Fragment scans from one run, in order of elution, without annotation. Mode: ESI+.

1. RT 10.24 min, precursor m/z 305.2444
95.0882(3)
109.1037(3)
119.0859(3)
121.0997(4)
138.1364(4)
147.1192(3)
161.1195(3)
163.1138(4)
165.1268(3)
167.0948(4)
173.1405(3)
179.1186(4)
205.1929(5)
213.1461(4)
221.1947(3)
247.2549(4)
260.9643(4)
269.2176(3)
271.2411(4)
289.2758(4)
299.9138(3)
305.2434(100)

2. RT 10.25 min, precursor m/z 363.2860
339.2201(2)
357.2290(1)
363.2865(100)

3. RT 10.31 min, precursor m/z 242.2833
83.0864(5)
85.1005(8)
99.0973(6)
139.1453(5)
142.9992(4)
189.1277(6)
201.0792(5)
207.0321(5)
210.1355(8)
223.2001(5)
242.2854(100)

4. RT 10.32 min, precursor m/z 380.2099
142.9993(12)
153.0182(15)
154.9989(8)
157.0133(22)
174.9892(27)
181.0295(9)
185.0100(12)
189.0026(22)
190.9992(7)
198.9989(9)
199.0246(16)
203.0205(9)
207.0711(7)
213.0390(20)
217.0346(13)
241.0768(10)
339.1808(100)
341.1729(18)
357.1891(69)
358.1908(8)
359.1835(22)
378.3012(29)

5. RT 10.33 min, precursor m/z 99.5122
74.9396(30)
88.0651(42)
96.0102(35)
97.0077(100)
98.0043(57)

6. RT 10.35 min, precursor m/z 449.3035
84.0878(4)
85.1034(6)
98.9831(14)
111.1184(5)
119.0808(4)
127.0152(12)
151.1480(6)
155.0113(50)
156.0158(6)
167.0702(6)
183.0398(100)
184.0438(5)
185.1297(5)
199.0382(7)
201.0518(19)
332.3008(5)
380.1904(6)
429.3115(5)
447.2552(6)
447.3019(13)
447.3431(52)
449.3092(48)

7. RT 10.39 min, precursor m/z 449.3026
83.0848(5)
97.0989(9)
98.9847(22)
151.0770(10)
155.0096(51)
165.0915(5)
171.1382(5)
183.0421(100)
201.0508(9)
205.1111(5)
227.0352(5)
280.2598(5)
293.2950(6)
323.2941(12)
326.1204(5)
328.2360(5)
329.2512(5)
371.2235(5)
429.3467(7)
446.4659(6)
447.2864(14)
447.3307(14)

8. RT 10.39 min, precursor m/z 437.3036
97.1004(8)
98.9847(18)
123.1175(14)
137.0583(16)
153.0569(24)
155.0085(48)
165.0922(10)
179.1075(8)
183.0413(100)
184.0435(11)
279.2000(10)
291.1918(11)
309.2009(14)
311.2944(16)
339.2172(11)
351.2639(11)
380.7882(10)
419.2882(10)
419.3522(15)
435.3321(31)
435.4119(8)
437.3083(22)

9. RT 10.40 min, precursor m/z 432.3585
123.0809(3)
150.0658(11)
151.0735(38)
152.0799(8)
162.0651(3)
165.0874(4)
173.0876(5)
175.0764(4)
177.0873(2)
191.1055(15)
211.1977(3)
216.1396(4)
217.1276(2)
221.1561(2)
309.2033(2)
395.3680(4)
413.3434(5)
414.2622(3)
414.3495(100)
415.3556(27)
430.2995(4)
432.3616(15)

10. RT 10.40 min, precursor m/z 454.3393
99.1051(3)
124.0479(3)
133.1021(3)
157.1249(4)
170.0702(3)
172.0478(6)
305.2816(5)
336.0967(3)
337.9965(4)
379.1382(3)
383.2131(5)
409.2174(3)
413.3739(3)
421.2998(4)
423.1556(3)
424.4276(3)
439.3570(4)
451.3516(5)
452.2863(3)
452.3559(6)
452.5029(4)
454.3411(100)

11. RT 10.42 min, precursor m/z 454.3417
81.0711(6)
119.0855(5)
149.0719(6)
151.0748(6)
175.1441(5)
211.7816(7)
214.0044(6)
336.2368(6)
338.2158(5)
346.1927(6)
409.2119(5)
413.3631(6)
414.2542(5)
416.2147(6)
436.2784(7)
439.3041(5)
445.1703(5)
451.3482(13)
452.3603(7)
452.4224(5)
452.4806(6)
454.3403(100)

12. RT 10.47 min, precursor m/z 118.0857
94.9438(2)
118.0861(100)

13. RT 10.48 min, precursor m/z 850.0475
184.0731(3)
245.9377(5)
385.2739(10)
386.2688(4)
431.3114(7)
431.9520(4)
432.3203(3)
437.3519(3)
439.3199(8)
528.4839(3)
543.9545(4)
563.9783(4)
675.9807(12)
807.9066(3)
808.0010(100)
809.0046(17)
809.0524(5)
810.0044(5)
846.5222(3)
847.5613(5)
848.5176(5)
850.0482(27)

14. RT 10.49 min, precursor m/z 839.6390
431.3133(100)
432.3162(21)
433.3171(4)
839.6340(10)

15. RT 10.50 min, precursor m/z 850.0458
185.0734(4)
245.9392(7)
269.2227(4)
299.9230(6)
317.9375(5)
320.9231(4)
339.9398(4)
385.2745(12)
386.2729(4)
409.3318(5)
423.2839(4)
431.3161(11)
432.3192(10)
439.3156(12)
441.3259(6)
445.2702(4)
655.9827(4)
675.9812(13)
807.9999(100)
809.0014(11)
810.0081(4)
850.0500(23)

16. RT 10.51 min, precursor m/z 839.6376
431.3127(100)
432.3159(22)
433.3205(3)
839.6370(10)

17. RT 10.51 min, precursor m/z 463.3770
119.0865(10)
137.0607(22)
139.0721(24)
165.0905(23)
167.0721(15)
177.0916(42)
179.0696(23)
179.1063(11)
183.0397(18)
219.1390(10)
265.0735(12)
307.3002(10)
319.2356(12)
385.3449(12)
403.3586(21)
417.3748(20)
427.3534(15)
445.3690(100)
446.3748(26)
461.2966(15)
461.3640(10)
463.3717(77)

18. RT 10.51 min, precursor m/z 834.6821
181.0852(2)
279.1911(3)
321.2442(2)
409.3307(35)
410.3304(8)
431.3132(100)
432.3177(12)
503.3728(2)
670.6403(3)

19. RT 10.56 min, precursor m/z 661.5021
101.0969(2)
117.0912(6)
186.1235(2)
215.1434(4)
273.1837(4)
291.2209(2)
302.2026(2)
337.2344(32)
338.2358(6)
347.2505(6)
348.2606(2)
371.2467(2)
373.2759(2)
389.1978(4)
390.1919(2)
391.2003(2)
658.4713(4)
659.3232(2)
659.4302(2)
659.4762(8)
659.5576(2)
661.4996(100)

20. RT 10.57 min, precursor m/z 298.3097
101.0239(6)
135.9689(3)
157.0733(3)
171.9893(3)
206.0867(3)
214.2153(5)
215.1065(4)
219.0843(3)
223.1159(5)
225.0894(4)
235.1340(7)
241.1324(6)
242.1171(4)
243.1398(3)
247.1490(4)
252.1283(5)
256.2625(59)
257.1905(3)
257.2617(4)
257.9172(3)
258.2698(5)
298.3119(100)

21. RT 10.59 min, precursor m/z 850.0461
148.0036(10)
385.2751(11)
386.2680(7)
411.9444(4)
429.9726(4)
431.9505(5)
484.2534(6)
520.2735(5)
543.9600(4)
675.9713(10)
693.9822(5)
807.9977(100)
809.0070(12)
809.9944(5)
831.4663(4)
846.5115(5)
846.5500(5)
847.5797(4)
847.6263(4)
848.5051(6)
848.5438(7)
850.0482(40)

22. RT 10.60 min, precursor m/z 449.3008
97.1021(16)
98.9843(30)
109.1025(13)
121.1083(18)
127.0148(20)
155.0084(47)
162.1378(13)
183.0419(100)
189.0953(14)
236.1467(12)
240.1011(12)
256.1512(17)
313.2295(13)
322.1219(17)
383.3433(12)
424.0190(13)
428.7487(13)
429.3691(22)
447.2988(21)
447.3412(34)
447.3784(21)
449.2956(68)

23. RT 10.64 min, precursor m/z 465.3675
81.0675(9)
155.0751(8)
188.0431(9)
200.1057(11)
201.1659(8)
228.9373(9)
288.2069(11)
293.0820(10)
320.2298(8)
331.1444(10)
361.1895(13)
373.1942(9)
406.3443(8)
409.1872(9)
431.2757(17)
445.3676(20)
447.2990(8)
447.3479(10)
449.2189(13)
463.3396(20)
463.4171(9)
465.3722(100)

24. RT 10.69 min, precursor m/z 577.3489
107.0851(5)
130.0797(4)
137.0960(3)
147.1155(4)
149.1329(3)
169.1008(3)
177.0932(3)
181.0939(3)
187.1498(3)
204.0788(3)
279.0032(3)
279.2321(3)
285.2420(4)
355.2370(3)
372.2430(3)
389.3127(4)
429.1813(3)
557.4498(5)
574.3642(4)
574.4583(5)
575.4902(4)
577.3524(100)

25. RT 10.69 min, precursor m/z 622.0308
131.0842(6)
136.1238(9)
165.0274(7)
204.0973(6)
212.9089(9)
284.1177(6)
331.9539(8)
353.2502(8)
384.3710(6)
459.3168(6)
459.3617(8)
529.3473(7)
552.2048(6)
559.4365(6)
611.3409(8)
618.4679(19)
618.5530(7)
619.3696(14)
619.4293(17)
619.4834(18)
620.4927(9)
622.0300(100)

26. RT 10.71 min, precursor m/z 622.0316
117.0895(5)
137.0567(5)
171.0343(4)
204.0909(5)
247.9301(5)
268.9843(4)
269.9287(4)
274.9317(6)
286.2218(5)
354.1970(4)
391.2614(4)
539.9964(5)
585.3963(6)
601.4734(5)
618.4099(5)
618.4659(9)
619.3677(13)
619.4704(6)
620.3700(5)
620.4192(5)
620.4665(11)
622.0275(100)

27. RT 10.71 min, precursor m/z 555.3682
107.0806(13)
109.1025(24)
135.1187(11)
141.0820(13)
197.0462(13)
197.0805(100)
201.1675(12)
259.0151(14)
301.2276(11)
383.3546(12)
387.2626(12)
389.3380(11)
463.3065(14)
490.5706(11)
519.3408(24)
537.3611(29)
552.4107(14)
553.2233(15)
553.3570(30)
553.4311(13)
553.8413(24)
555.3602(37)

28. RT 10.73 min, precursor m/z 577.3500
120.0903(4)
135.1195(5)
136.0813(4)
139.1429(5)
153.0564(4)
197.0805(5)
199.0303(4)
202.1223(6)
263.0218(4)
264.2654(5)
282.1154(4)
384.4019(5)
395.3652(16)
432.4085(4)
437.3679(4)
524.9843(4)
558.4886(4)
559.4873(6)
574.3738(4)
575.4132(4)
575.4569(6)
577.3514(100)

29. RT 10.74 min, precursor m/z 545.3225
121.0994(2)
137.0595(4)
139.1456(2)
159.1146(2)
170.0917(2)
175.1481(2)
187.0792(2)
232.1277(2)
280.1681(2)
301.2141(3)
303.2646(2)
417.3766(4)
418.3687(2)
431.3876(2)
443.2869(2)
482.3006(2)
522.3609(2)
524.4402(3)
530.2920(2)
542.3450(4)
543.4146(3)
545.3245(100)

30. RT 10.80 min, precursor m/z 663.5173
149.1249(6)
187.0010(6)
189.0781(6)
204.0197(6)
252.2655(9)
257.1632(5)
270.2808(7)
336.2005(6)
337.2329(16)
349.2694(8)
363.2467(6)
387.1683(8)
506.4979(10)
522.4867(17)
523.4861(8)
524.5016(66)
525.5096(19)
634.5268(5)
646.4531(6)
660.4967(13)
661.4957(22)
663.5154(100)

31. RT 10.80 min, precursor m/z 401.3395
121.1025(8)
149.1333(6)
178.9620(9)
183.0349(7)
185.0096(19)
187.0094(13)
200.1568(9)
219.1920(7)
238.9404(7)
276.8927(9)
280.0136(9)
319.9413(7)
353.8279(11)
354.8306(6)
365.1881(12)
383.3288(14)
399.2305(8)
399.2769(12)
399.2989(15)
399.3277(15)
399.3702(11)
401.3360(100)

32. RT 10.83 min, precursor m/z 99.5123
88.0036(18)
97.0097(100)
98.0062(18)

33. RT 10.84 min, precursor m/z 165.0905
109.1017(8)
119.0860(7)
119.9758(7)
120.0791(9)
137.0950(17)
162.0012(6)
162.9618(13)
165.0887(100)

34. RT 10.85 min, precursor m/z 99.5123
74.9295(6)
76.9285(9)
78.9979(9)
97.0091(100)

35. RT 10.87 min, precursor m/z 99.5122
86.9994(26)
88.0012(28)
97.0095(100)
98.0027(19)

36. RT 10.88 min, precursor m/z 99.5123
83.9965(27)
88.0047(42)
97.0091(100)
98.0091(22)

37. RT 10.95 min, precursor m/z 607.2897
147.1195(3)
159.1177(3)
177.0523(5)
277.2138(3)
431.1827(3)
433.2287(4)
445.1945(4)
447.2157(8)
448.2116(3)
460.2296(11)
461.2343(6)
491.2558(3)
505.2174(3)
519.2393(4)
547.2733(17)
548.2659(6)
549.2672(4)
604.3425(3)
604.3978(5)
605.3998(5)
605.4501(6)
607.2905(100)

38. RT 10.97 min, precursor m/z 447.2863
83.0834(4)
109.0993(5)
123.1178(5)
154.9973(4)
155.0107(5)
162.0725(4)
165.0907(46)
166.0876(7)
183.0428(8)
205.1245(4)
230.1528(5)
243.1046(4)
427.3605(8)
428.3613(6)
428.3942(8)
429.3728(5)
444.3796(4)
445.2457(5)
445.2672(7)
445.3322(9)
445.3709(11)
447.2888(100)

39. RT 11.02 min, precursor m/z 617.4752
149.0439(2)
223.0638(6)
225.0413(6)
226.0404(3)
298.0875(2)
299.0616(5)
341.0106(3)
344.9778(4)
357.0497(4)
359.0221(5)
361.0274(2)
415.0328(2)
416.0381(3)
418.9982(3)
579.1010(3)
580.0963(3)
581.0986(5)
598.1193(4)
614.4550(5)
615.3763(3)
615.4586(17)
617.4754(100)

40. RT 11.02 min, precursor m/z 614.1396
167.0521(26)
223.0614(64)
225.0414(100)
299.0671(56)
300.0595(22)
329.2395(36)
344.9759(59)
345.9804(33)
357.0496(70)
359.0275(60)
361.0229(25)
415.0405(40)
418.9938(22)
476.0052(24)
579.1050(59)
580.1000(39)
594.3922(31)
597.1157(40)
598.1160(21)
611.3862(36)
611.4244(37)
612.4099(48)

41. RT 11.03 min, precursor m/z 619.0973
225.0423(6)
226.0410(3)
243.9375(4)
246.9179(2)
300.0575(2)
309.9463(2)
337.2335(2)
359.0316(3)
393.9683(2)
417.0405(2)
420.9922(4)
476.0082(3)
581.1002(5)
599.1036(2)
601.3448(2)
615.4033(2)
615.4596(6)
616.4698(7)
617.3326(2)
617.3905(5)
617.4771(80)
619.0967(100)

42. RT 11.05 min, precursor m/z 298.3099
83.0859(5)
85.1030(8)
95.0834(7)
105.0690(6)
113.0617(5)
115.9619(6)
137.0670(5)
185.1316(5)
189.1213(4)
218.1957(5)
223.0871(4)
225.0461(6)
233.9009(11)
241.9276(9)
256.9068(4)
257.2751(6)
273.0700(4)
278.1830(7)
279.2473(6)
282.2801(5)
294.9337(4)
298.3119(100)

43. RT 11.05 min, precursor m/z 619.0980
87.0450(6)
155.0080(3)
173.1311(2)
184.0719(5)
190.0853(3)
227.0432(2)
267.9390(3)
299.0629(3)
301.0619(3)
346.9772(3)
357.0528(2)
421.0009(3)
433.0678(2)
581.1033(8)
585.4218(2)
597.4793(3)
615.4567(2)
616.4108(3)
616.4579(9)
617.4076(5)
617.4741(33)
619.0984(100)

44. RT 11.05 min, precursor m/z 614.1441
223.0633(78)
225.0424(59)
281.0497(21)
285.0043(28)
287.0019(32)
297.0770(21)
299.0623(63)
300.0638(32)
344.9747(29)
355.0694(90)
356.0720(27)
359.0257(33)
371.0999(100)
372.0858(20)
373.0934(22)
415.0335(24)
431.0645(30)
579.0955(49)
580.1073(26)
611.3842(46)
611.4264(29)
612.3991(25)

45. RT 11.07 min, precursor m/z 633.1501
223.0647(5)
224.0659(2)
225.0396(4)
225.0619(5)
227.0391(2)
285.0087(3)
287.0085(3)
299.0584(6)
300.0613(4)
356.0630(5)
357.0630(5)
361.0237(2)
371.1025(6)
372.1049(5)
373.0993(16)
374.0990(3)
447.1178(4)
630.4119(3)
630.4343(4)
631.4703(4)
631.5110(3)
633.1478(100)

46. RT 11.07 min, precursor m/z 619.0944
87.0424(21)
95.0860(16)
138.0627(11)
149.0979(10)
167.0557(11)
204.9739(11)
223.0606(19)
225.0617(18)
226.0423(11)
279.2330(14)
331.9458(11)
413.9805(10)
477.0170(10)
477.9800(20)
481.4246(18)
540.0083(15)
581.0970(23)
616.4601(35)
616.5085(13)
617.4097(22)
617.4806(61)
619.0946(100)

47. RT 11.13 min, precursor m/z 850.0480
122.1104(3)
184.0739(6)
245.1122(3)
272.9677(3)
447.3749(3)
525.3218(4)
543.9550(3)
550.4089(3)
552.0097(4)
563.9591(4)
655.9778(3)
675.9835(19)
676.9836(4)
807.7560(3)
807.9995(100)
808.9251(4)
808.9852(12)
824.4560(3)
846.5123(4)
846.5912(4)
847.5082(4)
850.0474(31)

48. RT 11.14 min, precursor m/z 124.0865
122.9626(10)
123.0567(10)
123.9659(5)
124.0411(24)
124.0642(13)
124.0869(100)

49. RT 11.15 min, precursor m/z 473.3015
107.0821(3)
123.1205(2)
148.9991(6)
177.1676(4)
181.1503(3)
183.0376(3)
183.0856(3)
193.0100(4)
199.9648(3)
205.0238(3)
210.0778(3)
212.1075(4)
258.1848(4)
263.2699(3)
268.8354(2)
316.7188(3)
365.3104(4)
413.3365(3)
437.2647(3)
471.2831(4)
471.3346(14)
473.2991(100)

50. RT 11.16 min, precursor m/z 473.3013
123.0760(4)
131.8429(3)
148.9945(5)
162.0910(3)
169.0202(3)
205.0293(9)
233.1816(4)
240.9642(3)
277.2107(3)
282.2768(3)
296.1074(4)
329.2442(3)
340.1797(3)
367.3179(3)
419.1008(3)
439.2637(3)
440.2882(3)
470.4554(4)
471.2993(5)
471.3522(11)
471.7625(3)
473.3013(100)

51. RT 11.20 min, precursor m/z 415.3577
97.1026(13)
123.1153(16)
139.9840(7)
145.0748(7)
147.1091(7)
159.1185(8)
161.1327(13)
165.0954(7)
175.0999(11)
182.0130(7)
186.1345(7)
189.1246(10)
196.1205(7)
253.1216(7)
258.1597(7)
315.2331(8)
327.2975(7)
395.3595(10)
413.2690(7)
413.3240(7)
413.3767(16)
415.3589(100)

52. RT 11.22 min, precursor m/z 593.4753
117.9579(3)
177.0704(3)
190.9241(3)
204.0215(3)
218.9588(3)
225.0469(3)
300.9981(3)
303.1194(3)
318.0684(3)
321.2404(6)
411.3765(3)
413.6813(3)
480.1195(3)
505.4378(3)
555.4417(3)
573.4382(3)
577.4489(4)
590.3942(4)
590.4423(10)
590.4861(4)
591.4497(6)
593.4777(100)

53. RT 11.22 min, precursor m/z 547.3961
121.1055(6)
137.0577(7)
178.1198(5)
237.0610(4)
373.1675(7)
402.8786(5)
403.3158(7)
408.8858(5)
417.3315(6)
418.3653(6)
421.2868(7)
421.3270(50)
422.3357(9)
435.2606(5)
448.2141(6)
526.9828(5)
527.9946(6)
535.3432(5)
544.3529(5)
545.3803(8)
545.4330(9)
547.3995(100)

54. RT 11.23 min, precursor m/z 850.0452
103.9874(3)
175.9864(7)
184.0792(4)
242.0174(4)
245.9372(6)
246.9223(4)
262.2539(3)
319.9350(4)
339.2083(3)
451.9457(7)
503.2494(3)
543.9630(12)
563.9598(4)
583.9766(4)
655.9861(4)
675.9739(8)
807.9222(11)
807.9995(100)
809.0038(12)
846.5836(9)
847.5322(3)
850.0436(30)

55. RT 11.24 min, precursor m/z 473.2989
121.0975(3)
184.0700(3)
201.1639(3)
205.1609(5)
257.1730(3)
259.0604(3)
290.1625(4)
331.1396(4)
361.1115(5)
371.1537(3)
421.2362(4)
427.0732(3)
427.2609(3)
427.3622(3)
428.3061(3)
431.2587(3)
433.0665(3)
433.1645(5)
456.3285(3)
461.2587(3)
471.3394(16)
473.3020(100)

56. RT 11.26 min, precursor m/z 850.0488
79.0547(3)
146.1030(3)
184.0719(8)
201.1274(3)
245.9361(4)
248.9161(5)
266.2801(3)
318.3021(3)
321.2504(3)
451.9525(5)
513.1238(3)
563.9753(4)
635.4766(3)
675.9880(11)
694.0052(3)
695.9876(4)
807.8931(3)
807.9964(100)
809.0034(22)
846.5915(6)
847.4543(3)
850.0494(34)

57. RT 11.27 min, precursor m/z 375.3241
111.0432(3)
122.0945(7)
123.0427(63)
124.0490(13)
136.0195(5)
152.9674(3)
173.0226(4)
189.1653(4)
195.0346(3)
199.0019(5)
211.2063(4)
246.9755(4)
251.1629(4)
275.0560(3)
291.2320(5)
309.1085(4)
315.0994(3)
335.2023(5)
336.0740(4)
343.2477(3)
355.2624(5)
375.3233(100)

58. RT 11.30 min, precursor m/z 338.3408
93.0697(4)
95.0827(5)
97.0670(7)
97.1010(5)
123.1159(6)
125.1339(6)
129.9282(4)
135.1133(5)
139.1467(4)
142.9865(4)
163.1441(7)
176.9986(4)
177.0538(6)
177.1571(5)
180.1105(4)
237.2239(4)
282.2915(5)
303.3048(7)
317.3035(4)
321.3120(7)
322.3130(6)
338.3431(100)

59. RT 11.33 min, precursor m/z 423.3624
83.0854(13)
95.0858(25)
109.1001(21)
133.1014(13)
137.1356(30)
145.0337(19)
147.1139(18)
155.0067(30)
161.1311(25)
165.0883(25)
175.1131(16)
187.1456(27)
201.1587(15)
203.1819(24)
215.1761(13)
243.2070(23)
257.2368(15)
308.2462(14)
405.3610(12)
409.3397(12)
421.3078(14)
423.3561(100)

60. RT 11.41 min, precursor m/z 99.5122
97.0098(100)
98.0073(39)
99.5137(61)

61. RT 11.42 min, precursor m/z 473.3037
108.0750(5)
163.0774(4)
173.0349(9)
179.1734(4)
183.0415(16)
205.0207(8)
211.1149(4)
213.0667(5)
225.1666(5)
239.1284(8)
249.0685(7)
256.1384(4)
305.1305(12)
361.1935(21)
417.2609(16)
418.2582(7)
441.2538(6)
453.3908(6)
456.2643(6)
471.2690(6)
471.3378(61)
473.3040(100)

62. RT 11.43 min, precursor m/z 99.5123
88.0058(12)
89.5486(6)
90.5063(9)
92.9469(11)
97.0096(39)
99.5114(100)

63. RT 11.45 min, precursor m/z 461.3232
125.0656(10)
127.1083(6)
128.0239(6)
136.8296(8)
143.0250(6)
149.0983(7)
151.0774(10)
163.1541(8)
198.1061(6)
255.2388(7)
256.0575(6)
274.2692(7)
275.7847(7)
301.1816(7)
394.1353(7)
399.3573(11)
407.3713(6)
425.3473(6)
442.3903(6)
443.3453(9)
445.3692(11)
461.3230(100)

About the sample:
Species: Mus musculus
Acquired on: Bruker impact HD (Q-TOF)
Preparation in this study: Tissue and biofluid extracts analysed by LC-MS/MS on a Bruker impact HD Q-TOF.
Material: feces
Treatment: saline (vehicle control)
Time: embryonic day 17.5
Data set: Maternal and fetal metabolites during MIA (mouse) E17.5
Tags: Microbiome, pregnancy, fetomaternal
Repository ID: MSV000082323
